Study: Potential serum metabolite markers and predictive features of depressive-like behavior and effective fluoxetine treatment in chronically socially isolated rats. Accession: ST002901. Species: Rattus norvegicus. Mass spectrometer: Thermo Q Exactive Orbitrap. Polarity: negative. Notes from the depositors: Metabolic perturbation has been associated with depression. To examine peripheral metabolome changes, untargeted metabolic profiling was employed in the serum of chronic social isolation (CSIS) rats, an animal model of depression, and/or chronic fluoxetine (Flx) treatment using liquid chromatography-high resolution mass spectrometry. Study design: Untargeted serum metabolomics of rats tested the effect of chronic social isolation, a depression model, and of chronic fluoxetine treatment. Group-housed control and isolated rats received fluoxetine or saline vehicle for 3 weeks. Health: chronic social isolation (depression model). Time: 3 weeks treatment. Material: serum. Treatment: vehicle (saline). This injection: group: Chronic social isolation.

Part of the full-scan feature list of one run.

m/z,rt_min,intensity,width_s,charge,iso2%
183.0054,13.16,1.8e4,149,-,-
211.9141,13.16,1.7e4,53,-,-
568.3618,13.16,1.6e4,126,-,-
240.9469,13.16,1.1e4,83,-,-
126.9063,13.16,1.0e4,86,-,-
180.8796,13.16,9.7e3,27,-,-
154.9972,13.16,9.3e3,43,-,-
118.0173,13.16,9.1e3,60,-,-
222.0987,13.16,8.4e3,27,-,-
72.0092,13.16,8.3e3,90,-,-
174.0028,13.21,3.0e5,50,1,-
129.9769,13.21,8.3e4,63,-,-
293.0812,13.21,4.9e4,13,-,-
316.9477,13.21,2.8e4,60,-,-
189.0525,13.21,2.7e4,16,-,-
262.9894,13.21,2.7e4,83,-,-
236.0779,13.21,2.7e4,23,-,-
292.9866,13.21,2.4e4,50,-,-
217.0302,13.21,1.7e4,57,-,-
307.0645,13.21,1.5e4,77,-,-
265.1041,13.21,1.4e4,20,-,-
258.0749,13.21,1.1e4,33,-,-
118.0061,13.21,1.0e4,152,-,-
277.0537,13.21,9.8e3,33,-,-
174.9569,13.27,4.9e4,83,-,-
645.8035,13.27,2.0e4,20,-,-
384.9354,13.27,1.7e4,63,-,-
232.9253,13.27,1.0e4,30,-,-
182.8972,13.27,8.1e3,30,-,-
132.8691,13.32,5.8e5,63,-,-
134.8663,13.32,4.2e5,60,-,-
146.9397,13.32,3.8e5,40,-,-
235.9263,13.32,3.1e5,13,-,-
136.8643,13.32,1.9e5,60,-,-
192.9294,13.32,1.0e5,47,-,-
314.0187,13.32,9.1e4,20,-,-
336.8587,13.32,4.7e4,60,-,-
207.9316,13.32,3.6e4,20,-,-
160.8430,13.32,3.4e4,37,-,-
258.9157,13.32,3.3e4,63,-,-
362.8752,13.32,3.2e4,33,-,-
205.0835,13.32,2.7e4,10,-,-
126.8823,13.32,2.5e4,37,-,-
180.9006,13.32,2.4e4,60,-,-
148.9198,13.32,2.3e4,27,-,-
232.9318,13.32,2.2e4,20,-,-
233.9306,13.32,2.1e4,27,-,-
336.1413,13.32,1.9e4,27,-,-
170.8718,13.32,1.6e4,37,-,-
164.8370,13.32,1.4e4,33,-,-
207.9192,13.32,1.3e4,30,-,-
128.8793,13.32,1.2e4,50,-,-
229.9374,13.32,1.2e4,40,-,-
234.9550,13.32,1.1e4,50,-,-
187.8617,13.32,9.2e3,47,-,-
157.0377,13.32,8.9e3,17,-,-
342.9575,13.32,8.9e3,50,-,-
61.9883,13.38,5.0e5,57,-,-
89.0222,13.38,2.9e5,30,-,-
275.0318,13.38,2.1e5,13,-,-
343.0191,13.38,4.6e4,13,-,-
296.0080,13.38,3.2e4,13,-,-
259.0127,13.38,2.7e4,13,-,-
132.0679,13.38,1.0e4,53,-,-
157.0879,13.38,9.2e3,162,-,-
122.0342,13.38,8.3e3,37,-,-
696.3273,13.43,1.4e5,17,2,-
239.0346,13.43,9.9e4,13,-,-
89.0160,13.43,4.9e4,70,-,-
242.0522,13.43,4.0e4,60,-,-
241.1309,13.43,3.8e4,17,-,-
147.0423,13.43,3.6e4,13,-,-
286.1772,13.43,2.8e4,20,-,-
112.9832,13.43,2.0e4,47,-,-
121.9454,13.43,1.4e4,43,-,-
394.8906,13.43,1.4e4,53,-,-
580.2787,13.49,3.2e5,20,2,-
666.3220,13.49,5.8e4,13,2,-
89.0349,13.49,4.6e4,40,-,-
260.0886,13.49,3.9e4,13,-,-
197.9638,13.49,1.9e4,43,-,-
300.1200,13.49,1.7e4,13,-,-
312.1301,13.49,1.6e4,33,-,-
324.9239,13.49,1.2e4,43,-,-
217.0833,13.49,1.2e4,40,-,-
306.9993,13.49,1.1e4,53,-,-
268.1037,13.49,1.0e4,33,-,-
163.0622,13.49,9.1e3,60,-,-
129.0570,13.55,2.5e5,40,-,-
188.9871,13.55,7.6e4,13,-,-
648.1998,13.55,6.4e4,20,-,-
119.9483,13.55,3.4e4,53,-,-
290.9249,13.55,2.7e4,13,-,-
138.8613,13.55,2.4e4,77,-,-
326.9033,13.55,2.0e4,57,-,-
591.2692,13.55,1.8e4,17,2,-
162.0207,13.55,1.1e4,136,-,-
256.9368,13.55,9.8e3,40,-,-
172.9865,13.55,8.1e3,23,-,-
128.9343,13.60,2.4e5,139,1,-
89.0026,13.60,7.3e4,43,-,-
307.1147,13.60,5.4e4,13,-,-
215.0334,13.60,4.4e4,63,-,-
110.9866,13.60,3.7e4,43,-,-
641.7939,13.60,3.4e4,13,-,-
160.8979,13.60,2.7e4,60,-,-
178.9211,13.60,2.6e4,47,-,-
162.8950,13.60,2.2e4,47,-,-
360.9741,13.60,1.8e4,23,-,-
70.0915,13.60,1.6e4,13,-,-
213.9111,13.60,9.2e3,53,-,-
180.9183,13.60,8.8e3,37,-,-
185.0828,13.60,8.4e3,23,-,-
775.3619,13.66,3.5e5,17,2,-
112.9833,13.66,1.9e4,33,-,-
89.0083,13.66,1.6e4,80,-,-
124.0165,13.66,1.1e4,20,-,-
725.3401,13.66,8.5e3,20,-,-
171.0672,13.66,8.1e3,80,-,-
146.9671,13.71,2.6e5,57,-,-
258.0387,13.71,1.2e5,13,-,-
145.9428,13.71,2.5e4,228,-,-
148.0449,13.71,1.9e4,76,-,-
78.9587,13.71,1.4e4,40,-,-
244.0940,13.71,1.4e4,17,-,-
334.8799,13.71,9.4e3,67,-,-
95.0257,13.71,8.8e3,23,-,-
161.0578,13.77,9.4e4,13,-,-
162.8401,13.77,3.5e4,43,-,-
180.0788,13.77,1.4e4,13,-,-
266.0882,13.77,1.0e4,27,-,-
135.0312,13.82,3.8e5,30,-,-
273.1205,13.82,5.4e4,13,-,-
169.0879,13.82,9.8e3,100,-,-
333.0593,13.88,1.5e5,13,-,-
155.0474,13.88,2.1e4,103,-,-
277.0541,13.88,9.9e3,23,-,-
122.0342,13.88,9.4e3,27,-,-
559.2037,13.93,5.0e5,17,1,-
370.0882,13.93,3.3e5,17,1,-
627.1915,13.93,9.5e4,17,1,-
302.1191,13.93,9.1e4,13,-,-
816.3074,13.93,7.2e4,10,-,-
356.0988,13.93,5.7e4,10,-,-
152.9969,13.93,4.4e4,17,-,-
78.9583,13.93,4.4e4,17,-,-
402.0255,13.93,2.4e4,20,-,-
243.0275,13.93,2.4e4,13,-,-
344.1114,13.93,1.4e4,17,-,-
150.9926,13.93,8.2e3,93,-,-
152.0363,13.93,8.0e3,192,-,-
346.1272,13.99,2.2e5,17,1,-
292.0723,13.99,9.3e4,17,-,-
319.0911,13.99,5.7e4,17,-,-
168.0440,13.99,5.6e4,17,-,-
129.0206,13.99,4.6e4,113,-,-
75.5269,13.99,4.6e4,17,-,-
448.0313,13.99,4.2e4,20,-,-
171.0074,13.99,3.3e4,27,-,-
73.0297,13.99,3.2e4,334,-,-
186.9236,13.99,2.6e4,17,-,-
294.0690,13.99,2.3e4,20,-,-
695.1794,13.99,2.2e4,17,-,-
188.9214,13.99,1.8e4,17,-,-
204.0485,13.99,1.8e4,33,-,-
165.9070,13.99,1.7e4,23,-,-
112.9911,13.99,1.6e4,30,-,-
78.9595,13.99,1.5e4,27,-,-
127.0046,13.99,1.2e4,40,-,-
386.0626,13.99,1.2e4,17,-,-
77.0149,13.99,1.1e4,33,-,-
209.0560,13.99,1.0e4,132,-,-
123.0213,13.99,1.0e4,129,-,-
201.0388,14.04,4.2e5,27,1,-
75.0090,14.04,4.0e5,17,-,-
157.0128,14.04,2.9e5,179,-,-
155.8753,14.04,1.7e5,143,-,-
157.8731,14.04,9.7e4,80,-,-
226.0654,14.04,4.9e4,106,-,-
163.9092,14.04,4.1e4,20,-,-
438.0755,14.04,3.9e4,23,-,-
138.0320,14.04,3.3e4,116,-,-
247.0435,14.04,3.0e4,30,-,-
251.0773,14.04,2.8e4,43,-,-
414.1143,14.04,1.5e4,20,-,-
661.3042,14.04,1.5e4,13,-,-
506.0633,14.04,1.4e4,20,-,-
180.9245,14.04,1.3e4,60,-,-
303.2329,14.04,1.2e4,106,-,-
470.0125,14.04,1.0e4,20,-,-
159.1037,14.04,9.6e3,99,-,-
549.1751,14.04,9.3e3,13,-,-
151.0624,14.04,8.5e3,17,-,-
72.0173,14.04,8.4e3,73,-,-
110.0010,14.04,7.9e3,123,-,-
135.0312,14.10,3.9e5,30,-,-
130.0885,14.10,9.8e4,99,-,-
116.0730,14.10,6.3e4,126,-,-
89.0022,14.10,5.9e4,17,-,-
164.0727,14.10,3.6e4,63,-,-
232.0942,14.10,2.4e4,27,-,-
159.8705,14.10,2.0e4,136,-,-
152.0033,14.10,1.8e4,30,-,-
227.0664,14.10,1.4e4,66,-,-
210.0707,14.10,1.0e4,43,-,-
100.9345,14.10,9.5e3,158,-,-
482.1014,14.10,9.2e3,27,-,-
199.0233,14.10,9.0e3,30,-,-
224.0683,14.10,8.1e3,17,-,-
124.0086,14.16,4.4e4,50,-,-
238.9499,14.16,1.4e4,99,-,-
145.0994,14.16,1.1e4,23,-,-
83.0144,14.16,1.1e4,73,-,-
180.8795,14.16,8.4e3,112,-,-
71.0139,14.21,1.9e5,23,-,-
89.0471,14.21,5.9e4,30,-,-
237.0554,14.27,5.3e4,13,-,-
163.0259,14.27,4.0e4,248,-,-
195.9928,14.27,3.2e4,36,-,-
220.0079,14.27,2.3e4,56,-,-
187.0088,14.27,1.3e4,30,-,-
128.0730,14.27,1.1e4,165,-,-
132.8691,14.32,4.8e5,69,-,-
89.0157,14.32,4.1e4,50,-,-
89.0352,14.32,3.9e4,27,-,-
148.0449,14.32,3.5e4,50,-,-
316.9477,14.32,2.1e4,73,-,-
111.0102,14.32,2.1e4,123,-,-
112.9911,14.32,1.9e4,23,-,-
127.9406,14.32,1.2e4,109,-,-
293.0489,14.32,1.2e4,23,-,-
306.9992,14.32,1.1e4,43,-,-
280.0285,14.32,1.1e4,20,-,-
197.0674,14.32,1.0e4,50,-,-
337.0128,14.32,9.8e3,86,-,-
217.9746,14.32,9.2e3,26,-,-
711.8296,14.32,8.3e3,23,-,-
142.9829,14.32,7.9e3,50,-,-
61.9883,14.38,5.3e5,27,-,-
129.0570,14.38,2.9e5,79,-,-
86.0002,14.38,2.2e5,33,-,-
129.9770,14.38,6.3e4,102,-,-
89.0021,14.38,5.8e4,13,-,-
140.9873,14.38,5.2e4,195,-,-
242.0522,14.38,3.9e4,99,-,-
112.0530,14.38,3.1e4,261,-,-
213.9112,14.38,1.6e4,96,-,-
360.9741,14.38,1.4e4,17,-,-
127.0048,14.38,1.1e4,33,-,-
191.9947,14.38,9.3e3,116,-,-
227.1155,14.43,4.5e5,13,1,-
71.0139,14.43,1.8e5,69,-,-
249.0969,14.43,3.0e4,13,-,-
80.9172,14.43,9.6e3,165,-,-
127.0526,14.43,9.0e3,33,-,-
394.8905,14.43,8.7e3,89,-,-
235.9539,14.43,8.4e3,59,-,-
215.0334,14.49,5.3e4,102,-,-
294.1128,14.49,4.1e4,13,-,-
217.0301,14.49,1.9e4,30,-,-
146.9623,14.49,1.0e4,33,-,-
272.0887,14.49,8.7e3,188,-,-
139.0525,14.49,8.4e3,83,-,-
588.3305,14.49,7.9e3,49,-,-
61.9882,14.54,5.1e5,23,-,-
224.9998,14.54,2.9e4,106,-,-
243.1713,14.54,2.1e4,16,-,-
172.9865,14.54,8.6e3,50,-,-
215.0104,14.54,8.3e3,125,-,-
199.9792,14.60,1.3e4,13,-,-
302.9419,14.65,9.0e3,92,-,-
131.0919,14.65,8.8e3,79,-,-
157.0377,14.65,8.2e3,46,-,-
63.9926,14.65,8.0e3,112,-,-
282.9576,14.65,7.9e3,26,-,-
224.0781,14.71,1.2e5,13,1,4
209.0672,14.71,9.6e4,162,-,-
89.0474,14.71,7.0e4,49,-,-
214.0494,14.71,6.9e4,13,-,-
268.1037,14.71,6.4e4,13,-,-
146.9842,14.71,4.7e4,102,-,-
144.9605,14.71,4.3e4,122,-,-
129.0206,14.71,4.2e4,46,-,-
172.9587,14.71,2.8e4,76,-,-
221.9740,14.71,2.7e4,20,-,-
292.9866,14.71,2.0e4,59,-,-
326.9033,14.71,1.6e4,69,-,-
216.0463,14.71,1.4e4,13,-,-
458.2369,14.71,1.1e4,13,-,-
256.9368,14.71,1.1e4,40,-,-
232.9757,14.71,1.0e4,102,-,-
306.9192,14.71,8.5e3,66,-,-
238.9320,14.71,8.5e3,86,-,-
146.9398,14.76,2.9e5,93,1,-
89.0031,14.76,6.2e4,59,-,-
102.9579,14.76,5.7e4,106,-,-
197.1051,14.76,5.6e4,10,-,-
158.0161,14.76,1.2e4,69,-,-
114.0291,14.76,1.0e4,132,-,-
146.0259,14.76,9.1e3,218,-,-
218.9826,14.76,9.0e3,116,-,-
141.0570,14.76,7.9e3,103,-,-
126.9372,14.82,4.0e5,123,-,-
91.0293,14.82,2.2e5,43,-,-
258.1458,14.82,4.3e4,20,-,-
102.0289,14.82,2.7e4,142,-,-
125.0256,14.82,2.3e4,176,-,-
253.1194,14.82,1.6e4,33,-,-
94.9258,14.82,1.5e4,106,-,-
110.0010,14.82,8.2e3,82,-,-
86.0002,14.87,1.8e5,26,-,-
116.9085,14.87,1.7e5,66,-,-
188.9499,14.87,5.8e4,129,-,-
269.1231,14.87,2.6e4,13,-,-
262.9895,14.87,2.4e4,63,-,-
141.0206,14.87,1.9e4,182,-,-
201.1364,14.93,5.0e5,13,1,-
163.0508,14.93,8.6e3,99,-,-
112.9387,14.98,8.6e4,17,-,-
112.9909,15.04,1.5e4,33,-,-
324.9239,15.04,1.5e4,59,-,-
114.9352,15.04,1.0e4,86,-,-
126.9063,15.04,1.0e4,109,-,-
224.0417,15.04,8.5e3,105,-,-
342.9572,15.04,8.2e3,112,-,-
146.9671,15.09,3.6e5,96,-,-
148.0449,15.09,3.1e4,30,-,-
197.9638,15.09,2.2e4,106,-,-
379.9962,15.09,1.5e4,13,-,-
123.0294,15.09,9.4e3,166,-,-
274.1408,15.15,1.1e5,13,-,-
195.0894,15.15,6.1e4,13,-,-
138.8614,15.15,2.5e4,109,-,-
80.9752,15.15,2.0e4,347,-,-
135.9463,15.15,1.2e4,13,-,-
89.0417,15.15,1.1e4,20,-,-
162.8950,15.20,3.3e4,132,-,-
89.0039,15.20,3.3e4,40,-,-
148.9810,15.20,1.8e4,96,-,-
77.0157,15.20,1.4e4,40,-,-
136.9110,15.20,7.9e3,106,-,-
146.9398,15.26,2.7e5,49,-,-
116.9085,15.26,2.0e5,23,-,-
118.9054,15.26,1.9e5,99,-,-
217.1197,15.26,1.1e5,13,-,-
223.1092,15.26,6.0e4,16,1,-
315.1676,15.26,3.6e4,16,-,-
148.0449,15.26,2.3e4,23,-,-
286.1042,15.26,2.1e4,20,-,-
239.0168,15.31,1.9e5,16,-,-
86.0002,15.31,1.8e5,26,-,-
247.0309,15.31,1.0e5,16,-,-
160.9771,15.31,6.6e4,63,-,-
221.0606,15.31,5.8e4,13,-,-
243.0237,15.31,5.6e4,13,-,-
214.1315,15.31,5.2e4,13,-,-
260.9983,15.31,2.9e4,13,-,-
92.9286,15.31,2.7e4,96,-,-
211.9141,15.31,2.4e4,82,-,-
241.0127,15.31,1.8e4,13,-,-
89.0077,15.31,1.5e4,56,-,-
112.9829,15.31,1.5e4,89,-,-
112.9838,15.31,1.4e4,33,-,-
120.0137,15.31,1.1e4,16,-,-
148.9508,15.31,8.7e3,43,-,-
124.0164,15.31,8.5e3,89,-,-
186.1255,15.37,5.8e5,13,1,-
174.0028,15.37,3.1e5,102,1,-
130.9848,15.37,5.8e4,66,-,-
283.1047,15.37,5.3e4,16,-,-
254.1124,15.37,3.0e4,13,-,-
226.9664,15.37,1.8e4,53,-,-
269.0126,15.37,1.5e4,13,-,-
234.9549,15.37,1.0e4,99,-,-
132.9824,15.37,9.3e3,66,-,-
110.0374,15.37,8.9e3,30,-,-
187.1208,15.42,1.2e5,13,-,-
131.0838,15.42,2.6e4,13,-,-
166.0631,15.42,1.4e4,16,-,-
207.9191,15.42,1.1e4,115,-,-
177.0129,15.42,8.9e3,99,-,-
257.1256,15.48,5.3e4,13,-,-
122.0737,15.48,2.3e4,16,-,-
121.9454,15.48,1.8e4,102,-,-
242.1149,15.48,1.5e4,13,-,-
171.9874,15.48,1.0e4,96,-,-
94.9816,15.48,8.7e3,36,-,-
158.9795,15.53,4.7e5,59,1,2
286.1884,15.53,6.4e4,13,-,-
213.0999,15.53,2.9e4,13,-,-
77.0153,15.53,1.2e4,46,-,-
315.0186,15.53,9.1e3,49,-,-
96.9610,15.59,1.1e5,16,-,-
89.0475,15.59,6.2e4,33,-,-
89.0163,15.59,3.8e4,39,-,-
157.0002,15.59,2.1e4,46,-,-
172.9950,15.59,1.2e4,62,-,-
157.0376,15.59,8.6e3,36,-,-
119.9483,15.64,6.3e4,96,-,-
159.9803,15.64,6.0e4,59,-,-
